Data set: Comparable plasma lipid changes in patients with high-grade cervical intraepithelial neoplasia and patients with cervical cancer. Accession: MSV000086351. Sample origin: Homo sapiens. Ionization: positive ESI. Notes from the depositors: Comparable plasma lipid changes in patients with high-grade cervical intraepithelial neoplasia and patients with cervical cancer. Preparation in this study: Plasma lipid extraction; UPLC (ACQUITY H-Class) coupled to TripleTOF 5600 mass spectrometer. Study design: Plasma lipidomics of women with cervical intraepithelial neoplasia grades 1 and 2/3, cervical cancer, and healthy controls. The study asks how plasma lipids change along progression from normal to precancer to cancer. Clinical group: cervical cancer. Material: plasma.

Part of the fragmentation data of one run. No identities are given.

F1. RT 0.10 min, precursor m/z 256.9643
strong (>33%) | 256.962, 256.966
weak (<8%) | 173.132, 240.153, 59.068, 98.980, 173.123, 180.058, 196.920

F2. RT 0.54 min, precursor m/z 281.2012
strong (>33%) | 150.029, 151.031, 151.027, 150.024, 281.198, 149.020, 207.086, 221.141, 236.934

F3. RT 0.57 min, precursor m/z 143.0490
strong (>33%) | 84.082, 101.007, 102.091, 84.079, 101.114, 101.102, 102.102, 111.008, 143.053
medium (8-33%) | 57.064

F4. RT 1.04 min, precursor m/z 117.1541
strong (>33%) | 117.151, 117.154
medium (8-33%) | 75.101, 74.099, 98.973, 59.060, 59.065, 74.096
weak (<8%) | 54.988, 56.058, 72.041, 72.047

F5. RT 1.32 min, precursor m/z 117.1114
strong (>33%) | 59.061, 59.068, 75.101, 74.098, 98.980, 117.109, 72.044, 98.976
medium (8-33%) | 58.075, 59.050, 59.073, 72.049, 72.061, 72.089

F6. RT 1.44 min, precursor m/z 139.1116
strong (>33%) | 97.078, 97.086, 97.990
medium (8-33%) | 83.007, 83.040, 97.023, 98.014, 102.024, 102.985, 111.080, 120.986, 121.034

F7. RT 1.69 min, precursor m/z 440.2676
strong (>33%) | 440.264, 198.988, 423.241, 423.249
medium (8-33%) | 311.112, 423.229, 198.996, 113.134, 71.086, 113.127, 113.145, 180.986

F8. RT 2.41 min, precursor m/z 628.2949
strong (>33%) | 570.352, 570.366, 570.342, 570.372, 628.303, 628.289
medium (8-33%) | 570.329

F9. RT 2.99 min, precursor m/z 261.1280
strong (>33%) | 178.057, 200.972, 157.035, 160.002, 172.991, 174.116, 198.916, 200.962, 200.988, 201.967, 215.111, 219.902, 219.994, 221.880, 242.951, 244.126

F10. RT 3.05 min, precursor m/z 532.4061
strong (>33%) | 532.405, 532.399
medium (8-33%) | 522.350, 522.357, 522.366, 522.337
weak (<8%) | 184.073

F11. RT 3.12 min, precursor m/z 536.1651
strong (>33%) | 536.158, 536.168
medium (8-33%) | 281.054, 519.133, 503.095, 519.143
weak (<8%) | 281.044

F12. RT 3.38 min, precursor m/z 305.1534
strong (>33%) | 114.059
medium (8-33%) | 64.995

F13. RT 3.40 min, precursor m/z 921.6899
strong (>33%) | 921.696, 921.679, 921.687
weak (<8%) | 133.087, 503.296, 506.346, 777.103, 817.793, 828.767, 830.651, 859.765, 859.810, 859.893, 860.109

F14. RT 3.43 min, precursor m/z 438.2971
strong (>33%) | 438.302, 438.296
medium (8-33%) | 421.348, 421.354
weak (<8%) | 239.138, 421.325

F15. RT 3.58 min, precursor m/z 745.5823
strong (>33%) | 745.593, 745.577, 745.585
weak (<8%) | 177.109, 621.708, 635.171, 637.926, 639.941, 641.801, 658.850, 661.144, 663.486, 672.099, 683.723

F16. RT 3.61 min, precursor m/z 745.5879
strong (>33%) | 745.577, 745.597
weak (<8%) | 184.086, 265.161, 393.324, 594.853, 627.949, 641.869, 665.241, 683.823, 683.975, 685.272, 685.698, 714.882

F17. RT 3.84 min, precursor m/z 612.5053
strong (>33%) | 612.502, 612.509
medium (8-33%) | 595.478, 595.505, 279.238, 297.238, 315.246, 315.266

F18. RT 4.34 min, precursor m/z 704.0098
strong (>33%) | 704.001, 704.009, 704.020, 703.990, 704.031
medium (8-33%) | 704.508, 703.533
weak (<8%) | 703.492, 704.496, 704.144, 704.226, 704.489

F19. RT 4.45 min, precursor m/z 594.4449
strong (>33%) | 594.440, 594.454
medium (8-33%) | 585.931, 577.466, 559.458, 586.447, 592.595
weak (<8%) | 133.083

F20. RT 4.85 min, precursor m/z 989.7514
strong (>33%) | 989.749
weak (<8%) | 131.007, 329.945, 395.271, 702.888, 860.642, 877.159

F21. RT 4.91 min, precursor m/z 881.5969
strong (>33%) | 881.597, 881.589
medium (8-33%) | 878.847
weak (<8%) | 700.916, 732.514, 733.803, 757.717, 759.807, 759.888, 777.883, 786.441, 789.368, 790.436, 817.950, 819.680, 819.898, 819.943, 820.024

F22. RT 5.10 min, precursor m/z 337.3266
strong (>33%) | 59.063, 59.059, 337.326
medium (8-33%) | 57.034, 279.100
weak (<8%) | 60.036, 99.992, 109.101, 176.029, 180.005

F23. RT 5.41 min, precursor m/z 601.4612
strong (>33%) | 601.453, 601.467
medium (8-33%) | 592.921, 596.494
weak (<8%) | 133.868, 539.054, 556.971, 557.858

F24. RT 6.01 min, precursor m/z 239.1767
strong (>33%) | 133.085, 197.095, 89.060, 89.066, 177.114
medium (8-33%) | 149.132, 180.975, 195.122

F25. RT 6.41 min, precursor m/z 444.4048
strong (>33%) | 427.381, 427.375, 427.366, 427.392, 444.400, 185.115, 444.409
medium (8-33%) | 427.360, 185.123, 315.250, 427.343, 59.063, 139.109, 203.120

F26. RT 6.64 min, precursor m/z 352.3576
strong (>33%) | 352.354
medium (8-33%) | 74.096, 74.102
weak (<8%) | 73.876, 250.974

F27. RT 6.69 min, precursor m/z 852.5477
strong (>33%) | 852.543, 852.551, 852.559
weak (<8%) | 184.069

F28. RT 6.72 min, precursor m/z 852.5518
strong (>33%) | 852.550, 852.558
weak (<8%) | 117.116

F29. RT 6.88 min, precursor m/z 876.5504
strong (>33%) | 876.545, 876.554, 859.541, 599.504
medium (8-33%) | 599.490, 859.512

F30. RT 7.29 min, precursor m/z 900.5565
strong (>33%) | 623.499, 900.556, 900.568, 623.510, 883.528, 883.545, 883.520, 623.488
medium (8-33%) | 623.481, 883.499

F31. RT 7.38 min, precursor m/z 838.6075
strong (>33%) | 838.598, 838.614, 780.545, 780.553, 780.529
medium (8-33%) | 780.576, 780.608

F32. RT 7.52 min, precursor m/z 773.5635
strong (>33%) | 773.520, 773.497, 773.508, 773.489, 773.532, 773.481, 773.544, 773.622, 773.607
medium (8-33%) | 773.556, 773.571, 773.599, 773.638, 773.457, 773.583
weak (<8%) | 773.367, 773.285

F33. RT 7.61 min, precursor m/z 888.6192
strong (>33%) | 888.617, 830.581, 830.561, 830.569, 888.629, 830.544, 830.597

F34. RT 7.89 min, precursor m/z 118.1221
strong (>33%) | 118.122, 118.119, 86.097
medium (8-33%) | 86.104, 72.082, 58.065, 100.115, 101.118
weak (<8%) | 76.079

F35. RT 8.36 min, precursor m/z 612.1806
strong (>33%) | 612.173, 612.187
medium (8-33%) | 595.467
weak (<8%) | 177.096

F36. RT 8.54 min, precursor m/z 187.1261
strong (>33%) | 187.126
medium (8-33%) | 104.991, 88.022, 169.966, 83.088, 145.093
weak (<8%) | 55.059

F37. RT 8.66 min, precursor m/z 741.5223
strong (>33%) | 741.515, 741.523, 741.530
medium (8-33%) | 600.489, 600.500, 600.510
weak (<8%) | 184.075

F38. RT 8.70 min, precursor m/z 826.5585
strong (>33%) | 826.553, 826.566
medium (8-33%) | 768.566

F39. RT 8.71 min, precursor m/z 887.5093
strong (>33%) | 887.516
medium (8-33%) | 807.572, 806.561
weak (<8%) | 807.552, 829.562, 865.664, 214.140

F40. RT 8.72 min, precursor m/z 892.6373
strong (>33%) | 892.635, 892.644, 834.572, 834.609, 834.597, 834.589, 834.564
medium (8-33%) | 834.617, 834.556, 833.585

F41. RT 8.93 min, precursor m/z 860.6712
strong (>33%) | 860.670, 860.662, 860.682
medium (8-33%) | 792.617, 829.541

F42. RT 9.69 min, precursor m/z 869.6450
strong (>33%) | 869.651, 811.589, 811.605
medium (8-33%) | 811.581, 811.621, 811.573, 782.578

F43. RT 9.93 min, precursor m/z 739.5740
strong (>33%) | 739.575
medium (8-33%) | 680.480
weak (<8%) | 556.525, 737.256

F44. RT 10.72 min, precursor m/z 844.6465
strong (>33%) | 844.644, 786.604, 786.593, 786.585, 786.624, 786.569
medium (8-33%) | 760.559

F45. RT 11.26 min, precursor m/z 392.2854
strong (>33%) | 149.022, 392.287, 392.282
medium (8-33%) | 150.027, 167.033, 150.024, 280.159, 150.020, 167.026, 168.035, 280.152, 280.168, 262.147, 279.159

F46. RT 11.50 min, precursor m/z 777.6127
strong (>33%) | 777.618, 777.606
weak (<8%) | 184.071

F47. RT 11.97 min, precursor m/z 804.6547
strong (>33%) | 804.653, 746.607, 746.588, 746.596, 746.627, 746.573

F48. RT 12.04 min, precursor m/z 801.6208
strong (>33%) | 801.617, 801.625
weak (<8%) | 184.069, 747.626, 760.866, 767.623, 768.559

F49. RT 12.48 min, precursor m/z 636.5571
strong (>33%) | 636.563, 636.548
medium (8-33%) | 601.511, 337.269, 339.288, 601.518, 339.306, 601.504, 619.514, 337.303

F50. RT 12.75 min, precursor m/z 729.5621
strong (>33%) | 729.552, 729.564
medium (8-33%) | 393.290, 727.321
weak (<8%) | 191.173, 460.287

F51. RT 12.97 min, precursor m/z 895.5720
strong (>33%) | 895.567, 895.579
medium (8-33%) | 810.595, 851.576
weak (<8%) | 537.386, 813.615, 815.660

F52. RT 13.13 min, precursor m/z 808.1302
strong (>33%) | 808.131, 781.614, 762.578, 762.644, 782.602

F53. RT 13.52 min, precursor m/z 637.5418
strong (>33%) | 637.475, 637.483, 637.468, 637.458, 637.297, 637.447, 637.540, 637.557
medium (8-33%) | 637.315, 637.504, 637.525, 637.518, 637.283, 637.308, 637.986, 637.936

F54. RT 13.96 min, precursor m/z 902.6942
strong (>33%) | 902.687, 902.704
weak (<8%) | 184.078

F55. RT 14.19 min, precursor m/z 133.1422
strong (>33%) | 133.139, 133.142
medium (8-33%) | 87.099, 86.097, 87.105
weak (<8%) | 87.097, 88.021, 115.126, 72.086, 73.062, 86.093, 89.062, 116.132

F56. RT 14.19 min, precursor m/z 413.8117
strong (>33%) | 413.811
medium (8-33%) | 88.111

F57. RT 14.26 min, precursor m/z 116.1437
strong (>33%) | 116.143
medium (8-33%) | 74.098
weak (<8%) | 72.082

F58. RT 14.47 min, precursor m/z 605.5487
strong (>33%) | 605.541, 605.552
medium (8-33%) | 59.067

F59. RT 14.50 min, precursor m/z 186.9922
strong (>33%) | 186.990, 186.994, 88.021, 169.967, 104.992, 145.103, 127.089, 127.962, 145.096, 169.962

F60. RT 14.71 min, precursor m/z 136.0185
strong (>33%) | 136.020
weak (<8%) | 66.047, 73.067, 73.081, 76.937, 76.972, 80.051, 88.019, 90.064, 91.061, 93.056, 94.065, 95.054, 97.995, 107.072, 119.085

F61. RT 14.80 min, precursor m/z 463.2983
strong (>33%) | 446.115, 463.297, 446.127, 463.303, 446.136, 430.088
medium (8-33%) | 342.021

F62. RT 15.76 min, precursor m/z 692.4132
strong (>33%) | 369.351, 692.414, 369.343, 692.422
medium (8-33%) | 414.270, 413.264, 414.264

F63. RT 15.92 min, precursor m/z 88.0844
strong (>33%) | 88.112, 88.114, 88.111, 88.115
medium (8-33%) | 88.116, 88.110
weak (<8%) | 88.075

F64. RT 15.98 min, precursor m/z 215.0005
strong (>33%) | 214.999, 215.003
medium (8-33%) | 59.063, 156.950, 59.069

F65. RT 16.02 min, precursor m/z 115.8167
strong (>33%) | 74.099
weak (<8%) | 72.082

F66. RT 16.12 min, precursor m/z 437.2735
strong (>33%) | 437.273, 377.193, 379.210
medium (8-33%) | 377.127, 181.019

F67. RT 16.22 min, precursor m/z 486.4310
strong (>33%) | 486.437, 486.427
medium (8-33%) | 59.062

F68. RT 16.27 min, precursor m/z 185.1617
strong (>33%) | 185.158, 185.162, 185.166
medium (8-33%) | 142.940, 142.970, 166.971, 170.093, 58.070

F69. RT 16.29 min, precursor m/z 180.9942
strong (>33%) | 180.992, 139.996, 180.996, 122.971, 140.001, 122.968, 163.992
medium (8-33%) | 163.998, 163.969

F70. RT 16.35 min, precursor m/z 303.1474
strong (>33%) | 303.145, 303.150
weak (<8%) | 88.117, 181.028

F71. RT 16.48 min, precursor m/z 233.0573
strong (>33%) | 233.055, 233.059, 173.030
medium (8-33%) | 173.026, 132.010, 173.041, 173.045

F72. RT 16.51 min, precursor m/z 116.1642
strong (>33%) | 74.098
weak (<8%) | 72.081, 88.114

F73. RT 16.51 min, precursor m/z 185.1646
strong (>33%) | 185.163
medium (8-33%) | 84.086, 142.965, 84.077, 124.957, 142.936, 166.965, 167.106, 167.967

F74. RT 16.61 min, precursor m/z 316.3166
strong (>33%) | 316.315, 316.320, 299.297, 299.292, 299.287
medium (8-33%) | 272.010, 299.277, 257.925, 190.001, 256.964, 281.245
